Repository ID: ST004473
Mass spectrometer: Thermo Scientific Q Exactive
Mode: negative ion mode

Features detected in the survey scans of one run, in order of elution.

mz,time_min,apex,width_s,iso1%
138.020,7.18,2.6e5,127,-
98.967,7.18,2.5e5,27,-
287.034,7.18,2.5e5,7,-
146.025,7.18,2.4e5,54,-
130.957,7.18,2.4e5,13,-
276.978,7.18,2.1e5,9,-
152.884,7.18,2.0e5,17,-
205.050,7.18,1.9e5,20,-
148.040,7.18,1.9e5,67,-
166.835,7.18,1.7e5,11,-
312.908,7.18,1.7e5,13,21
164.838,7.18,1.6e5,10,-
118.969,7.18,1.5e5,40,-
223.029,7.18,1.4e5,9,-
166.836,7.18,1.3e5,10,-
276.932,7.18,1.3e5,21,-
175.001,7.18,1.1e5,13,-
225.026,7.18,1.1e5,9,-
159.905,7.18,1.1e5,6,-
187.039,7.18,1.1e5,14,-
94.030,7.18,1.0e5,23,-
132.900,7.18,9.6e4,20,-
132.954,7.18,9.0e4,11,-
329.081,7.18,8.1e4,7,-
144.111,7.18,7.8e4,121,-
158.127,7.18,7.3e4,98,-
137.892,7.18,7.0e4,22,-
118.030,7.18,6.8e4,75,-
233.045,7.18,6.7e4,9,-
145.041,7.18,6.7e4,25,-
137.987,7.18,6.2e4,10,-
194.046,7.18,6.0e4,10,-
286.038,7.18,5.8e4,6,-
246.913,7.18,5.2e4,10,-
168.136,7.18,5.2e4,11,-
226.014,7.18,4.9e4,7,-
124.040,7.18,4.7e4,26,-
311.912,7.18,4.4e4,11,-
115.004,7.18,4.1e4,16,-
189.036,7.18,3.8e4,10,-
126.905,7.21,4.5e5,32,-
210.932,7.21,4.0e5,14,-
135.895,7.21,2.2e5,20,-
268.801,7.21,2.1e5,14,-
150.886,7.21,2.0e5,17,-
157.087,7.21,1.7e5,269,-
220.031,7.21,1.6e5,13,-
270.798,7.21,1.3e5,14,-
210.842,7.21,1.3e5,13,-
266.804,7.21,1.3e5,13,-
188.023,7.21,9.0e4,11,-
94.005,7.21,8.7e4,117,-
326.760,7.21,6.3e4,11,-
173.045,7.21,6.2e4,10,-
212.839,7.21,6.1e4,11,-
165.837,7.21,5.9e4,14,-
192.030,7.21,5.8e4,10,-
186.925,7.21,5.7e4,6,-
211.036,7.21,5.2e4,23,-
272.795,7.21,5.2e4,13,-
390.294,7.21,5.0e4,49,-
168.030,7.21,4.6e4,17,-
120.057,7.21,4.4e4,38,-
123.020,7.21,4.1e4,19,-
199.170,7.23,3.2e5,348,-
135.045,7.23,2.9e5,165,10
143.071,7.23,1.7e5,93,-
134.036,7.23,1.0e5,62,-
248.973,7.23,9.4e4,121,-
162.020,7.23,8.0e4,55,-
252.979,7.23,6.8e4,19,-
154.881,7.23,6.5e4,16,-
207.047,7.23,6.1e4,20,-
328.757,7.23,5.7e4,10,-
192.958,7.23,5.7e4,20,-
213.052,7.23,5.4e4,25,-
136.991,7.23,5.0e4,95,-
218.935,7.23,4.6e4,17,-
243.082,7.26,3.4e5,35,-
74.024,7.26,2.4e5,40,-
115.070,7.26,1.9e5,282,-
250.982,7.26,1.7e5,19,-
263.063,7.26,1.2e5,13,-
74.962,7.26,9.4e4,60,-
113.055,7.26,8.9e4,121,-
189.861,7.26,7.1e4,11,-
141.092,7.26,6.1e4,127,-
191.859,7.26,5.9e4,6,-
95.010,7.26,4.8e4,20,-
76.959,7.26,4.4e4,51,-
171.139,7.28,4.0e5,360,-
389.291,7.28,2.0e5,128,-
85.029,7.28,2.0e5,91,-
152.035,7.28,9.1e4,91,-
235.954,7.28,8.8e4,65,-
286.912,7.28,5.1e4,23,-
187.061,7.28,4.7e4,11,-
297.153,7.28,4.4e4,83,-
197.020,7.28,4.0e4,94,-
111.045,7.28,3.8e4,23,-
86.000,7.30,1.5e5,115,-
89.043,7.30,1.5e5,36,-
94.951,7.30,4.9e4,13,-
228.026,7.30,4.6e4,28,-
151.063,7.30,4.1e4,32,-
228.205,7.30,3.9e4,57,-
135.048,7.30,3.8e4,33,-
156.001,7.33,1.1e5,101,-
140.963,7.33,1.0e5,17,-
250.835,7.33,5.9e4,16,-
79.939,7.33,4.7e4,13,-
132.920,7.33,4.6e4,25,-
200.174,7.33,4.1e4,101,-
235.072,7.35,1.7e5,12,-
141.070,7.35,1.0e5,16,-
303.083,7.35,9.4e4,7,-
306.058,7.38,3.1e5,9,-
154.062,7.38,2.6e5,35,-
111.020,7.38,2.0e5,26,-
321.103,7.38,5.7e4,7,-
182.057,7.38,5.6e4,35,-
110.025,7.38,5.5e4,27,-
89.035,7.38,4.7e4,36,-
248.838,7.38,3.9e4,16,-
119.947,7.40,3.7e5,65,-
98.061,7.40,2.1e5,13,-
135.031,7.40,1.4e5,7,-
121.944,7.40,1.3e5,61,-
417.322,7.40,1.2e5,139,-
258.848,7.40,5.3e4,22,-
256.851,7.40,5.2e4,23,-
250.145,7.42,4.6e4,121,-
302.066,7.45,2.0e5,9,-
326.111,7.45,1.3e5,9,-
261.067,7.45,7.7e4,29,-
304.063,7.45,6.0e4,7,-
329.085,7.45,4.1e4,6,-
76.970,7.47,3.1e5,68,-
94.951,7.47,5.2e4,32,-
72.009,7.47,5.2e4,104,-
200.889,7.50,7.2e4,33,-
246.056,7.52,3.1e5,44,-
91.031,7.52,1.8e5,6,-
238.885,7.52,7.2e4,41,-
304.857,7.52,4.3e4,45,-
118.952,7.52,3.7e4,52,-
156.998,7.55,7.3e4,107,-
198.892,7.57,9.8e4,44,-
240.882,7.57,4.6e4,36,-
176.984,7.59,1.3e5,41,-
89.052,7.59,6.1e4,7,-
232.979,7.59,4.3e4,80,-
107.036,7.59,4.2e4,20,-
106.041,7.62,2.8e5,17,-
156.005,7.62,5.1e4,115,-
95.010,7.62,4.9e4,12,-
92.063,7.62,4.5e4,17,-
176.002,7.64,1.1e5,15,-
115.007,7.64,7.2e4,153,-
156.965,7.67,7.0e4,54,-
196.073,7.67,6.5e4,118,-
103.007,7.69,9.7e4,6,-
141.070,7.69,9.1e4,12,-
97.004,7.72,9.9e4,10,-
114.031,7.72,9.2e4,10,-
214.995,7.72,7.3e4,10,-
89.051,7.72,6.9e4,12,-
255.089,7.74,6.6e4,9,-
201.058,7.74,4.1e4,9,-
88.998,7.76,6.9e4,25,-
126.905,7.79,3.5e5,13,-
185.043,7.79,1.3e5,12,-
140.963,7.79,1.3e5,13,-
180.041,7.79,3.8e4,54,-
103.074,7.81,9.5e4,13,-
313.098,7.81,6.5e4,10,-
173.957,7.81,4.2e4,58,-
134.973,7.81,4.1e4,80,-
262.929,7.84,4.4e4,48,-
180.926,7.86,1.4e5,52,-
222.937,7.86,8.1e4,74,-
151.061,7.86,5.5e4,51,-
182.923,7.86,4.5e4,51,-
359.152,7.89,8.9e4,12,20
307.112,7.91,1.2e5,13,17
94.951,7.91,4.2e4,9,-
145.971,7.91,4.1e4,57,-
205.098,7.93,3.8e5,9,11
235.072,7.93,7.9e4,12,-
286.891,7.93,5.8e4,45,-
281.108,7.93,5.8e4,15,-
196.994,7.96,8.7e4,150,-
244.109,7.96,4.1e4,9,-
140.964,7.98,1.3e5,13,-
210.041,7.98,4.4e4,16,-
163.082,8.03,5.2e4,22,-
151.061,8.03,4.7e4,12,-
246.898,8.06,9.9e4,48,-
100.986,8.06,4.4e4,75,-
310.935,8.10,3.9e4,32,-
101.981,8.13,5.5e4,67,-
162.960,8.15,1.7e5,57,-
218.006,8.18,1.1e5,36,22
140.963,8.20,1.5e5,14,-
218.000,8.23,1.7e5,9,-
141.070,8.23,1.6e5,12,-
151.026,8.23,1.2e5,14,-
259.113,8.23,9.4e4,16,-
125.036,8.23,4.0e4,118,-
218.205,8.25,3.3e5,7,12
88.040,8.27,4.0e5,10,-
194.046,8.27,8.8e4,16,-
298.044,8.27,7.5e4,13,-
321.081,8.27,6.1e4,13,-
322.077,8.30,2.8e5,10,10
240.085,8.30,2.4e5,10,12
276.062,8.30,2.4e5,11,-
303.081,8.30,2.2e5,9,-
219.101,8.30,1.6e5,10,-
244.100,8.30,1.2e5,10,-
459.196,8.30,1.1e5,9,-
153.103,8.30,8.4e4,9,-
364.124,8.30,7.5e4,11,-
382.110,8.30,7.4e4,11,-
145.050,8.30,5.7e4,12,-
318.029,8.30,5.1e4,10,-
320.026,8.30,4.6e4,13,-
302.060,8.30,4.0e4,11,-
91.031,8.30,4.0e4,22,-
322.088,8.32,1.6e5,11,15
445.200,8.32,7.7e4,7,-
278.059,8.32,6.4e4,11,-
346.050,8.32,4.8e4,11,-
99.045,8.32,4.7e4,60,-
262.067,8.32,4.5e4,10,-
144.103,8.34,4.5e5,14,8
203.030,8.34,4.0e4,50,-
127.001,8.37,1.7e5,98,-
181.073,8.37,1.5e5,10,-
236.992,8.37,5.6e4,59,-
336.136,8.39,7.3e4,16,-
305.018,8.44,4.8e4,14,-
139.015,8.49,6.1e4,14,-
228.932,8.51,1.4e5,52,-
246.981,8.51,1.1e5,48,-
143.991,8.51,1.1e5,46,-
270.943,8.51,1.1e5,52,-
188.939,8.51,9.0e4,19,-
294.904,8.51,5.6e4,19,-
152.996,8.54,3.3e5,10,-
204.971,8.54,2.0e5,52,-
140.964,8.54,1.6e5,20,-
223.020,8.54,1.6e5,76,-
90.971,8.54,9.8e4,48,-
256.996,8.54,7.0e4,26,-
286.974,8.54,5.7e4,51,-
240.964,8.54,4.7e4,43,-
280.957,8.54,4.5e4,17,-
334.896,8.54,4.0e4,19,-
322.968,8.54,3.8e4,20,-
141.070,8.56,1.2e5,15,-
123.989,8.56,6.6e4,75,-
283.029,8.56,4.7e4,29,-
204.913,8.56,3.9e4,17,-
331.029,8.61,4.6e4,7,-
105.989,8.63,3.5e5,102,-
203.175,8.63,1.8e5,6,-
141.070,8.63,1.7e5,11,-
160.062,8.63,1.2e5,16,-
307.068,8.63,1.2e5,14,-
202.989,8.63,9.1e4,6,-
283.023,8.63,5.8e4,14,-
164.101,8.63,4.7e4,10,-
367.089,8.63,3.9e4,10,-
285.086,8.66,4.4e5,13,14
112.052,8.66,3.7e5,100,-
225.064,8.66,2.9e5,13,14
261.041,8.66,1.7e5,13,-
130.060,8.66,1.4e5,117,-
288.060,8.66,7.3e4,13,-
278.000,8.66,6.3e4,20,-
263.038,8.66,6.1e4,13,-
130.034,8.66,5.8e4,122,-
186.056,8.66,4.5e4,10,-
164.003,8.68,3.2e5,8,-
390.144,8.68,3.2e5,10,20
142.066,8.68,2.7e5,14,-
119.050,8.68,2.6e5,7,-
130.051,8.68,2.2e5,20,-
253.033,8.68,2.0e5,20,-
72.009,8.68,1.6e5,6,-
204.079,8.68,1.4e5,13,-
224.027,8.68,1.1e5,16,-
145.051,8.68,1.0e5,28,-
429.154,8.68,8.5e4,10,-
484.102,8.68,8.0e4,10,-
128.045,8.68,7.4e4,205,-
282.008,8.68,6.6e4,15,-
299.070,8.68,5.9e4,14,-
159.093,8.68,5.5e4,10,-
180.067,8.68,4.5e4,41,-
121.072,8.68,4.1e4,40,-
262.023,8.68,3.9e4,17,-
173.118,8.68,3.7e4,30,-
342.029,8.70,3.8e5,17,12
260.059,8.70,3.7e5,14,9
222.030,8.70,3.1e5,17,-
248.054,8.70,2.2e5,18,-
368.161,8.70,2.0e5,10,-
74.024,8.70,2.0e5,23,-
146.061,8.70,1.1e5,28,-
412.126,8.70,1.0e5,13,-
114.936,8.70,7.3e4,10,-
232.069,8.70,7.1e4,38,-
130.066,8.70,6.9e4,11,-
341.031,8.70,6.7e4,14,-
379.045,8.70,6.5e4,15,-
577.204,8.70,6.3e4,10,-
91.031,8.70,5.4e4,13,-
160.936,8.70,5.2e4,14,-
219.077,8.70,5.0e4,31,-
407.172,8.70,4.9e4,8,-
147.946,8.70,4.7e4,20,-
169.123,8.70,4.6e4,28,-
98.949,8.70,4.5e4,31,-
175.995,8.70,4.3e4,30,-
472.146,8.70,4.0e4,11,-
329.151,8.73,3.6e5,13,18
118.066,8.73,3.2e5,14,-
125.899,8.73,2.3e5,17,-
280.012,8.73,1.9e5,14,-
135.971,8.73,1.7e5,90,-
191.040,8.73,1.3e5,28,-
328.078,8.73,1.2e5,18,-
127.897,8.73,1.1e5,15,-
238.040,8.73,1.0e5,24,-
262.049,8.73,1.0e5,20,-
550.149,8.73,1.0e5,8,-
122.025,8.73,7.5e4,102,-
302.107,8.73,7.1e4,14,-
457.097,8.73,6.8e4,15,-
161.036,8.73,6.5e4,59,-
427.119,8.73,6.2e4,10,-
157.077,8.73,5.2e4,21,-
116.934,8.73,5.1e4,13,-
538.193,8.73,5.1e4,8,-
172.142,8.73,5.0e4,118,-
552.144,8.73,4.3e4,6,-
101.040,8.73,4.3e4,10,-
211.134,8.73,3.9e4,14,-
322.061,8.75,3.6e5,17,14
249.049,8.75,3.5e5,18,11
116.928,8.75,3.4e5,67,-
134.865,8.75,2.9e5,23,-
125.900,8.75,2.9e5,21,-
134.866,8.75,2.0e5,18,-
286.067,8.75,1.8e5,21,-
136.863,8.75,1.4e5,18,-
117.056,8.75,1.0e5,31,-
385.070,8.75,8.6e4,13,-
385.108,8.75,7.3e4,10,-
158.939,8.75,6.8e4,18,-
433.136,8.75,6.6e4,10,-
338.037,8.75,5.9e4,11,-
200.048,8.75,5.2e4,11,-
155.108,8.75,5.1e4,117,-
136.862,8.75,5.1e4,15,-
163.063,8.75,4.8e4,11,-
145.087,8.75,4.4e4,33,-
467.111,8.75,4.0e4,8,-
167.034,8.75,3.8e4,14,-
112.052,8.77,2.9e5,6,-
146.046,8.77,2.3e5,11,-
306.083,8.77,1.9e5,21,-
341.037,8.77,1.5e5,17,-
146.988,8.77,8.9e4,11,-
183.005,8.77,8.9e4,117,-
391.125,8.77,8.6e4,15,-
213.186,8.77,8.4e4,187,-
411.141,8.77,7.5e4,10,-
147.031,8.77,5.6e4,21,-
449.084,8.77,5.5e4,11,-
141.056,8.77,5.5e4,30,-
362.054,8.77,4.9e4,24,-
166.062,8.77,4.2e4,131,-
115.921,8.77,4.2e4,11,-
205.072,8.77,4.1e4,17,-
236.953,8.77,4.0e4,23,-
250.981,8.77,3.8e4,26,-
172.098,8.77,3.7e4,23,-
280.050,8.80,1.5e5,21,-
102.020,8.80,9.3e4,23,-
114.936,8.80,6.2e4,10,-
378.215,8.80,4.4e4,17,-
233.057,8.82,9.7e4,13,-
158.127,8.82,6.6e4,10,-
105.979,8.82,5.4e4,24,-
215.010,8.82,5.1e4,54,-
218.999,8.82,3.9e4,21,-
141.070,8.84,1.7e5,20,-
